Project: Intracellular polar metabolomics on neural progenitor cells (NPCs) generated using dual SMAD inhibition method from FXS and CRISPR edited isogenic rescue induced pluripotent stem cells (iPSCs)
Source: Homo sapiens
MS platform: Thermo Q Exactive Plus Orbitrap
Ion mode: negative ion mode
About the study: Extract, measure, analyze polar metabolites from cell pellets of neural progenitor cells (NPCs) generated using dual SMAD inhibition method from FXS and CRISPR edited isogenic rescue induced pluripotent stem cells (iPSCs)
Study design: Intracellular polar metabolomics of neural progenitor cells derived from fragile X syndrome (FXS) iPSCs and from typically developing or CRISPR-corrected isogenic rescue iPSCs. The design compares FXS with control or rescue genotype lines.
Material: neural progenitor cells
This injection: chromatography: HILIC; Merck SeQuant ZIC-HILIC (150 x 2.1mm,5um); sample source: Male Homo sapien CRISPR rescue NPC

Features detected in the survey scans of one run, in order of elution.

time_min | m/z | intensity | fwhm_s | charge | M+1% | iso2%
6.59 | 234.099 | 1.2e5 | 7 | - | - | -
6.59 | 136.990 | 1.0e5 | 31 | - | - | -
6.59 | 226.109 | 8.3e4 | 38 | - | - | -
6.62 | 265.148 | 2.6e5 | 84 | - | - | -
6.62 | 376.118 | 1.4e5 | 17 | 1 | 15 | -
6.62 | 118.021 | 9.6e4 | 36 | - | - | -
6.62 | 208.061 | 9.5e4 | 64 | - | - | -
6.62 | 251.101 | 1.7e5 | 13 | - | - | -
6.64 | 180.077 | 9.9e4 | 7 | - | - | -
6.64 | 163.049 | 9.6e4 | 51 | - | - | -
6.64 | 215.056 | 8.4e4 | 11 | - | - | -
6.66 | 175.062 | 7.2e5 | 17 | - | - | -
6.66 | 80.964 | 6.8e5 | 63 | - | - | -
6.66 | 172.062 | 5.4e5 | 21 | - | - | -
6.66 | 173.046 | 4.2e5 | 24 | - | - | -
6.66 | 108.038 | 3.9e5 | 24 | - | - | -
6.66 | 225.089 | 3.4e5 | 3 | - | - | -
6.66 | 164.046 | 2.9e5 | 20 | - | - | -
6.66 | 188.057 | 2.9e5 | 18 | - | - | -
6.66 | 158.071 | 2.6e5 | 14 | - | - | -
6.66 | 185.082 | 2.5e5 | 21 | - | - | -
6.66 | 146.054 | 2.5e5 | 4 | - | - | -
6.66 | 161.082 | 2.5e5 | 18 | - | - | -
6.66 | 228.089 | 2.4e5 | 17 | - | - | -
6.66 | 211.073 | 2.4e5 | 17 | - | - | -
6.66 | 158.035 | 2.0e5 | 9 | - | - | -
6.66 | 204.088 | 1.9e5 | 48 | - | - | -
6.66 | 241.084 | 1.7e5 | 4 | - | - | -
6.66 | 141.066 | 1.6e5 | 53 | - | - | -
6.66 | 229.084 | 1.6e5 | 4 | - | - | -
6.66 | 226.073 | 1.5e5 | 17 | - | - | -
6.66 | 122.071 | 1.5e5 | 17 | - | - | -
6.66 | 185.046 | 1.4e5 | 16 | - | - | -
6.66 | 153.030 | 1.4e5 | 19 | - | - | -
6.66 | 177.041 | 1.4e5 | 16 | - | - | -
6.66 | 178.072 | 1.2e5 | 44 | - | - | -
6.66 | 115.051 | 1.1e5 | 7 | - | - | -
6.66 | 229.072 | 9.9e4 | 63 | - | - | -
6.66 | 165.040 | 9.5e4 | 23 | - | - | -
6.66 | 162.041 | 9.5e4 | 14 | - | - | -
